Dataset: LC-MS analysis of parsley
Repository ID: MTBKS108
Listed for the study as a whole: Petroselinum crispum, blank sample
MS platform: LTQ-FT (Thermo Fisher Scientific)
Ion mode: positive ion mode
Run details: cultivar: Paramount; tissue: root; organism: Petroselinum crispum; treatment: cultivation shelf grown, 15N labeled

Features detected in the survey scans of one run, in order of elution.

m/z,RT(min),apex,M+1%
560.3234,39.57,1.5e4,-
783.2426,39.57,1.4e4,-
431.1538,39.57,1.3e4,-
427.0857,39.57,1.3e4,-
531.1818,39.61,4.3e4,-
483.2575,39.61,2.6e4,-
523.2139,39.61,2.5e4,-
588.2494,39.61,2.3e4,-
964.8257,39.61,2.1e4,-
868.3246,39.61,1.3e4,-
654.1995,39.61,1.2e4,-
359.1335,39.68,1.4e5,16
833.2862,39.68,1.0e5,51
583.1658,39.68,8.9e4,33
554.2583,39.68,7.7e4,28
539.2106,39.68,7.1e4,-
538.2138,39.68,5.8e4,-
503.1608,39.68,4.4e4,-
521.1834,39.68,4.0e4,-
547.1575,39.68,3.6e4,28
163.0752,39.68,3.4e4,-
589.2463,39.68,3.3e4,32
1035.4263,39.68,3.1e4,-
600.1907,39.68,3.1e4,-
609.1258,39.68,2.5e4,-
552.2436,39.68,2.2e4,-
1034.4228,39.68,2.2e4,-
590.1093,39.68,1.9e4,-
657.2628,39.68,1.9e4,-
557.1500,39.68,1.8e4,-
614.7401,39.68,1.6e4,-
449.1633,39.68,1.6e4,-
378.1206,39.68,1.2e4,-
1127.6263,39.68,1.2e4,-
563.8346,39.68,1.1e4,-
313.0915,39.74,5.0e4,-
601.1900,39.74,4.6e4,-
445.1335,39.74,4.5e4,-
517.7183,39.74,2.3e4,-
1124.1062,39.74,2.1e4,-
869.3222,39.74,2.0e4,-
747.0895,39.74,1.6e4,-
265.0702,39.74,1.6e4,-
959.6859,39.74,1.6e4,-
612.6457,39.74,1.4e4,-
324.1069,39.74,1.4e4,-
337.1181,39.74,1.2e4,-
399.2008,39.80,8.7e4,-
381.1907,39.80,3.4e4,-
405.1160,39.80,2.9e4,-
404.1178,39.80,2.8e4,-
562.9532,39.80,2.1e4,-
457.0982,39.80,1.9e4,-
847.0651,39.80,1.4e4,-
417.2267,39.80,1.2e4,-
413.1078,39.84,1.0e5,-
499.2380,39.84,6.9e4,28
563.1741,39.84,5.8e4,-
562.1776,39.84,5.3e4,-
401.1418,39.84,2.3e4,-
395.0969,39.84,2.0e4,-
387.0917,39.84,1.6e4,-
613.6930,39.84,1.1e4,-
889.3870,39.88,6.2e4,-
535.1808,39.88,4.3e4,37
593.2110,39.88,1.9e4,-
725.1915,39.88,1.8e4,-
665.2414,39.88,1.5e4,-
681.2383,39.95,3.1e4,-
773.2472,39.95,2.9e4,-
610.2220,39.95,1.5e4,-
353.1439,39.95,1.4e4,-
467.0842,39.95,1.2e4,-
523.2105,40.01,5.7e4,-
522.2192,40.01,4.6e4,-
458.2144,40.01,4.1e4,-
251.1171,40.01,3.7e4,-
573.1639,40.01,3.0e4,-
504.2693,40.01,2.8e4,-
413.1697,40.01,2.5e4,-
564.1815,40.01,1.5e4,-
415.1912,40.01,1.4e4,-
570.2160,40.01,1.1e4,-
837.1605,40.01,1.1e4,-
800.2808,40.07,1.4e5,-
541.2053,40.07,1.3e5,23
540.2070,40.07,9.5e4,-
608.2113,40.07,5.7e4,-
411.1128,40.07,5.6e4,-
505.1658,40.07,3.6e4,-
391.1956,40.07,3.1e4,-
355.1180,40.07,2.4e4,-
471.1805,40.07,2.1e4,-
805.2307,40.07,1.9e4,-
821.2068,40.07,1.8e4,-
343.1183,40.07,1.7e4,-
437.1660,40.07,1.7e4,-
675.7508,40.07,1.5e4,-
591.1919,40.14,5.7e4,-
757.2169,40.14,5.4e4,-
609.2157,40.14,5.2e4,-
503.1901,40.14,1.6e4,-
409.2199,40.14,1.6e4,-
843.0957,40.14,1.5e4,-
482.2599,40.14,1.3e4,-
229.1432,40.14,1.2e4,-
592.1829,40.14,1.2e4,-
363.1645,40.19,1.3e5,21
379.2013,40.19,3.8e4,-
729.2376,40.19,2.0e4,-
345.1546,40.19,2.0e4,-
728.2384,40.19,1.6e4,-
425.1450,40.19,1.1e4,-
605.2653,40.25,3.5e4,-
643.2374,40.25,3.5e4,-
345.0994,40.25,3.2e4,-
642.2390,40.25,3.0e4,-
595.1842,40.25,1.9e4,-
559.1449,40.25,1.8e4,-
594.1830,40.25,1.4e4,-
607.2020,40.33,1.5e5,-
489.1467,40.33,3.5e4,-
351.1325,40.33,1.4e4,-
561.1815,40.41,5.1e4,-
589.1766,40.41,4.1e4,-
657.2162,40.41,4.0e4,-
629.2656,40.41,2.5e4,-
659.2252,40.41,1.6e4,-
606.2037,40.49,4.9e4,-
511.2384,40.49,3.5e4,-
417.2071,40.49,1.4e4,-
631.2664,40.49,1.1e4,-
656.2169,40.58,3.9e4,-
435.0892,40.58,1.2e4,-
445.1410,40.66,1.1e5,24
499.2381,40.66,4.3e4,-
395.0968,40.66,3.5e4,-
497.2202,40.66,2.5e4,-
673.2211,40.66,1.4e4,-
430.1339,40.75,7.0e4,-
431.1317,40.75,6.7e4,22
603.2065,40.75,5.8e4,-
551.2111,40.75,4.8e4,-
602.2088,40.75,4.2e4,-
585.1829,40.75,3.7e4,-
679.2229,40.75,3.2e4,-
717.2062,40.75,2.3e4,-
833.2418,40.75,2.3e4,-
787.2632,40.75,2.1e4,-
472.1177,40.75,1.7e4,-
1120.6106,40.75,1.4e4,-
1124.1212,40.75,1.3e4,-
251.0913,40.75,1.3e4,-
509.0671,40.75,1.1e4,-
487.2917,40.79,3.5e4,-
563.2105,40.79,3.2e4,-
567.1704,40.79,2.0e4,-
987.4339,40.79,1.7e4,-
449.1638,40.79,1.3e4,-
435.1997,40.85,3.0e4,-
434.2003,40.85,2.6e4,-
843.2158,40.85,2.5e4,44
488.1402,40.85,2.0e4,-
415.1347,40.85,1.4e4,-
493.0948,40.85,1.1e4,-
471.1132,40.91,8.3e4,-
465.2318,40.91,4.3e4,-
516.1709,40.91,2.5e4,-
483.2577,40.91,2.1e4,-
489.1379,40.91,2.0e4,-
223.0600,40.91,1.8e4,-
482.2598,40.91,1.8e4,-
537.1970,40.97,1.4e4,-
513.1583,40.97,1.2e4,-
479.2128,40.97,1.1e4,-
589.1912,41.02,2.8e4,35
502.2853,41.02,2.0e4,-
635.2308,41.02,1.9e4,-
530.1851,41.02,1.6e4,-
495.1492,41.07,4.2e4,30
489.2095,41.07,3.8e4,-
458.2232,41.07,2.3e4,-
459.2205,41.07,2.2e4,-
339.0923,41.07,2.1e4,-
441.1960,41.07,1.8e4,-
843.0957,41.07,1.7e4,-
441.1026,41.13,3.4e4,-
415.1902,41.13,2.2e4,-
466.1378,41.13,1.4e4,-
467.1340,41.20,9.9e4,21
557.1838,41.20,6.4e4,26
580.2605,41.20,3.9e4,-
605.2645,41.20,3.6e4,-
573.1577,41.20,3.6e4,-
521.1754,41.20,2.6e4,-
211.0965,41.20,2.4e4,-
1021.3039,41.20,2.1e4,-
588.1142,41.20,1.6e4,-
390.1391,41.26,1.0e5,-
355.1015,41.26,5.7e4,-
